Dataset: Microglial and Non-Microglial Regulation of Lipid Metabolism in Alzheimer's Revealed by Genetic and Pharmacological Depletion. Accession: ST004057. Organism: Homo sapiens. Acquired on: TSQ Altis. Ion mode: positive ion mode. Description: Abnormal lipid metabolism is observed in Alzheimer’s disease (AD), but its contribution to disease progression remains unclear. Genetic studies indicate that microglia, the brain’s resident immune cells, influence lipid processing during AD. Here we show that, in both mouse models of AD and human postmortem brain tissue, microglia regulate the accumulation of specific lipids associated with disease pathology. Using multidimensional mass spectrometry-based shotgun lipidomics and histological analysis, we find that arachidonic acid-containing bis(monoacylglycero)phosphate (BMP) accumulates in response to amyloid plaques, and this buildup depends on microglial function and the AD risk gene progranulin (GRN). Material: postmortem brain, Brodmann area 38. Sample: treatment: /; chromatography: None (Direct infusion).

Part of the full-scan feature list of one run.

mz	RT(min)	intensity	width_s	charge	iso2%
521.3	0.35	1.1e6	4	-	-
589.3	0.35	7.8e5	43	-	-
692.9	0.35	6.0e5	12	-	-
891.5	0.35	5.0e5	10	1	-
603.2	0.37	7.1e5	8	-	-
636.5	0.37	6.1e5	11	-	-
725.0	0.37	5.9e5	14	-	-
730.8	0.37	5.9e5	16	-	-
749.0	0.37	5.7e5	11	-	-
618.0	0.37	5.2e5	13	-	-
868.3	0.38	7.8e5	8	-	-
594.5	0.38	6.2e5	18	-	-
689.5	0.40	8.2e5	12	-	-
600.4	0.40	5.8e5	10	-	-
648.8	0.40	5.8e5	29	-	-
582.7	0.40	5.4e5	19	-	-
625.1	0.42	7.2e5	31	-	-
755.7	0.42	5.4e5	17	-	-
915.3	0.43	7.5e5	15	-	-
704.7	0.43	6.7e5	15	-	-
655.4	0.43	5.7e5	22	-	-
618.9	0.43	5.5e5	33	-	-
651.2	0.45	1.3e6	28	-	-
708.9	0.45	1.2e6	12	1	-
647.4	0.45	1.0e6	29	-	-
718.3	0.45	6.6e5	17	-	-
577.5	0.45	5.9e5	13	-	-
575.7	0.45	5.1e5	14	-	-
573.9	0.47	7.7e5	35	-	-
633.3	0.47	6.7e5	16	-	-
707.5	0.47	5.5e5	28	-	-
673.8	0.47	5.5e5	7	-	-
733.0	0.48	9.2e5	6	-	-
696.1	0.48	8.5e5	11	-	-
728.0	0.48	5.2e5	9	-	-
631.0	0.50	8.7e5	20	-	-
675.0	0.50	8.0e5	7	-	-
671.0	0.50	6.2e5	27	-	-
747.0	0.50	5.7e5	12	-	-
641.2	0.50	5.6e5	12	-	-
